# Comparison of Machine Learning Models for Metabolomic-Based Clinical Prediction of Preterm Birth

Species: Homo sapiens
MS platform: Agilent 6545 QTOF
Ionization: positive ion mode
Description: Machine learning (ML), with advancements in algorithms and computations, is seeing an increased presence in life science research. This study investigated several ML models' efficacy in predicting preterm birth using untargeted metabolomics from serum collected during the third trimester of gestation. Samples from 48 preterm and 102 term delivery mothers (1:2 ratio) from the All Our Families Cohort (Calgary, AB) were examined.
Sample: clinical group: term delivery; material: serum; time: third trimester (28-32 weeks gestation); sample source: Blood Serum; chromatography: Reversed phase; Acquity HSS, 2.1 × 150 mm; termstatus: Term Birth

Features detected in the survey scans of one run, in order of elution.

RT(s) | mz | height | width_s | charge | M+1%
110 | 299.106 | 1.5e3 | 5 | 1 | 23
110 | 221.091 | 7.5e2 | 7 | - | -
110 | 184.060 | 5.5e3 | 7 | 1 | 9
110 | 293.090 | 3.7e3 | 6 | - | -
110 | 233.099 | 7.4e2 | 8 | - | -
111 | 206.042 | 2.1e3 | 7 | - | -
111 | 252.038 | 1.2e3 | 6 | - | -
111 | 141.049 | 1.9e3 | 6 | - | -
111 | 168.122 | 1.8e3 | 6 | - | -
111 | 89.059 | 1.3e3 | 6 | - | -
112 | 189.051 | 1.6e3 | 7 | - | -
112 | 242.138 | 7.3e2 | 10 | - | -
113 | 297.091 | 8.9e2 | 6 | - | -
114 | 143.067 | 3.1e3 | 7 | - | -
114 | 284.111 | 2.5e3 | 18 | - | -
114 | 255.083 | 2.3e3 | 11 | 1 | 16
115 | 182.985 | 1.3e3 | 60 | - | -
115 | 137.998 | 2.0e3 | 6 | - | -
116 | 124.544 | 1.3e3 | 9 | - | -
116 | 176.127 | 9.9e2 | 7 | - | -
116 | 220.058 | 8.6e2 | 5 | - | -
116 | 170.080 | 7.6e2 | 5 | - | -
116 | 293.146 | 3.0e3 | 6 | - | -
116 | 210.073 | 2.4e3 | 7 | - | -
116 | 88.932 | 1.1e3 | 57 | - | -
117 | 157.047 | 8.2e2 | 7 | - | -
117 | 149.037 | 1.6e3 | 6 | - | -
117 | 119.089 | 1.3e3 | 9 | - | -
117 | 202.107 | 1.1e3 | 7 | - | -
117 | 99.033 | 9.4e2 | 9 | - | -
117 | 144.065 | 8.0e2 | 10 | - | -
117 | 196.094 | 1.2e3 | 7 | - | -
118 | 90.091 | 2.6e3 | 9 | - | -
119 | 303.103 | 1.3e3 | 20 | - | -
119 | 184.094 | 1.2e3 | 12 | - | -
119 | 100.075 | 3.6e3 | 10 | - | -
119 | 167.002 | 1.3e3 | 7 | - | -
119 | 167.031 | 5.4e3 | 7 | - | -
119 | 139.033 | 4.0e3 | 7 | - | -
119 | 113.523 | 2.2e3 | 7 | - | -
119 | 181.058 | 2.0e3 | 7 | - | -
119 | 277.058 | 1.1e3 | 8 | - | -
119 | 166.041 | 1.1e3 | 5 | - | -
119 | 93.010 | 9.3e2 | 8 | - | -
120 | 167.056 | 2.2e3 | 6 | - | -
120 | 217.038 | 1.0e3 | 7 | - | -
120 | 162.057 | 1.1e3 | 6 | - | -
120 | 159.076 | 9.9e2 | 7 | - | -
120 | 245.062 | 8.8e2 | 8 | - | -
121 | 172.133 | 3.0e3 | 7 | - | -
121 | 182.079 | 1.3e3 | 10 | - | -
121 | 204.123 | 3.8e3 | 8 | - | -
121 | 273.093 | 1.8e3 | 12 | - | -
121 | 145.034 | 1.0e3 | 11 | - | -
121 | 211.093 | 9.0e2 | 6 | - | -
122 | 223.082 | 1.6e3 | 7 | - | -
122 | 183.062 | 1.8e3 | 8 | - | -
122 | 418.191 | 1.6e3 | 7 | - | -
122 | 262.127 | 1.6e3 | 11 | - | -
122 | 247.072 | 1.2e3 | 7 | - | -
123 | 88.076 | 9.9e2 | 7 | - | -
123 | 253.117 | 2.1e3 | 7 | - | -
123 | 162.091 | 1.2e3 | 17 | - | -
124 | 239.077 | 2.5e3 | 7 | - | -
124 | 261.058 | 8.6e2 | 7 | - | -
124 | 159.529 | 7.7e2 | 8 | - | -
124 | 188.128 | 1.7e3 | 9 | - | -
124 | 185.040 | 7.6e2 | 8 | - | -
125 | 83.085 | 1.1e3 | 5 | - | -
125 | 201.073 | 1.9e3 | 22 | - | -
126 | 321.141 | 7.9e2 | 14 | - | -
127 | 235.136 | 1.4e3 | 14 | - | -
127 | 200.060 | 9.9e2 | 7 | - | -
127 | 159.065 | 1.7e3 | 8 | - | -
127 | 122.096 | 2.0e3 | 10 | - | -
128 | 141.958 | 5.4e3 | 95 | - | -
129 | 81.520 | 8.6e2 | 28 | - | -
129 | 221.039 | 7.6e2 | 9 | - | -
129 | 68.993 | 4.5e3 | 112 | - | -
129 | 198.073 | 1.8e3 | 7 | - | -
129 | 166.047 | 1.3e3 | 12 | - | -
129 | 180.062 | 8.9e2 | 9 | - | -
130 | 97.969 | 1.2e3 | 82 | - | -
130 | 158.003 | 1.0e3 | 42 | - | -
131 | 197.078 | 9.7e2 | 16 | - | -
131 | 289.124 | 2.5e3 | 10 | 1 | 14
131 | 187.094 | 1.5e3 | 7 | - | -
131 | 168.063 | 5.7e3 | 7 | 1 | 8
132 | 305.120 | 7.4e2 | 10 | - | -
132 | 232.087 | 8.8e2 | 8 | - | -
132 | 191.079 | 2.3e3 | 9 | - | -
133 | 171.062 | 5.5e3 | 12 | - | -
133 | 227.052 | 2.5e3 | 7 | 1 | 16
133 | 101.059 | 1.1e3 | 7 | - | -
134 | 124.028 | 4.2e3 | 7 | - | -
134 | 212.000 | 1.1e3 | 7 | - | -
134 | 136.028 | 1.0e3 | 6 | - | -
134 | 210.073 | 7.9e2 | 11 | - | -
134 | 247.048 | 3.3e3 | 7 | 1 | 9
134 | 299.047 | 2.2e3 | 5 | - | -
